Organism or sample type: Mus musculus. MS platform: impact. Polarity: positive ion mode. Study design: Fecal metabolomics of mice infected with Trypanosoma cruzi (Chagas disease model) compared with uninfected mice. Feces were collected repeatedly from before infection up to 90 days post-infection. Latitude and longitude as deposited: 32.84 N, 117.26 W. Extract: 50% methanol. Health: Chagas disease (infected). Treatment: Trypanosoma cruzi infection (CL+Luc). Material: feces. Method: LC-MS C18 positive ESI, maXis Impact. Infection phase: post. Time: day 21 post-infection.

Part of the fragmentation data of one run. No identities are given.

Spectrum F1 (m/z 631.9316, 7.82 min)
large [above 33% of base peak] at m/z 99.086 117.096 157.102 175.137 233.179 317.165 605.402 605.914 607.369 628.425.

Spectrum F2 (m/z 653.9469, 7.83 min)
large [above 33% of base peak] at m/z 115.081 117.095 157.131 175.136 233.174 255.162 361.191 627.433 650.441 651.403.

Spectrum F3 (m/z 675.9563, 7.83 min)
large [above 33% of base peak] at m/z 131.074 157.107 175.137 233.177 347.170 405.213 672.453 672.939.
medium [8-33%] at m/z 99.085 674.377.

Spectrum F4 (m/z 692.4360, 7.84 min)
large [above 33% of base peak] at m/z 692.435.
medium [8-33%] at m/z 131.076 656.429 656.927 689.435 689.927 690.433.
small [below 8%] at m/z 175.136 657.435.

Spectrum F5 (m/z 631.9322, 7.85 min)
large [above 33% of base peak] at m/z 87.048 117.095 313.203 375.197 389.244 433.247 549.332 605.417 607.360 628.421.

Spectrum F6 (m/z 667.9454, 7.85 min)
large [above 33% of base peak] at m/z 99.084 103.079 117.096 131.073 175.136 634.407 634.910 664.922.
medium [8-33%] at m/z 157.127 665.411.

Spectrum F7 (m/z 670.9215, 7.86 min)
large [above 33% of base peak] at m/z 670.923.
medium [8-33%] at m/z 131.074 634.410 634.908 667.414 667.909.
small [below 8%] at m/z 132.082 133.088 367.196 635.417.

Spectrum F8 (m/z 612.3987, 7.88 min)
large [above 33% of base peak] at m/z 612.400.
small [below 8%] at m/z 81.076 117.096 131.073 175.135 447.256 447.291 583.389.

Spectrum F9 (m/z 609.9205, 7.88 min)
large [above 33% of base peak] at m/z 117.096 563.343 583.392.
medium [8-33%] at m/z 447.288.

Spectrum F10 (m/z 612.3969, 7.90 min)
large [above 33% of base peak] at m/z 612.397.
small [below 8%] at m/z 117.096 175.137 331.212 389.213 390.227 447.286 563.345 583.394 583.886.

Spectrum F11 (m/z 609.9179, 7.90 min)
large [above 33% of base peak] at m/z 117.096 389.218 583.397.
medium [8-33%] at m/z 115.082 117.061 175.137 279.234 447.256 583.915 584.399.

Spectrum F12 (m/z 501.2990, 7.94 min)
large [above 33% of base peak] at m/z 499.340 501.300.
small [below 8%] at m/z 483.343 498.366.
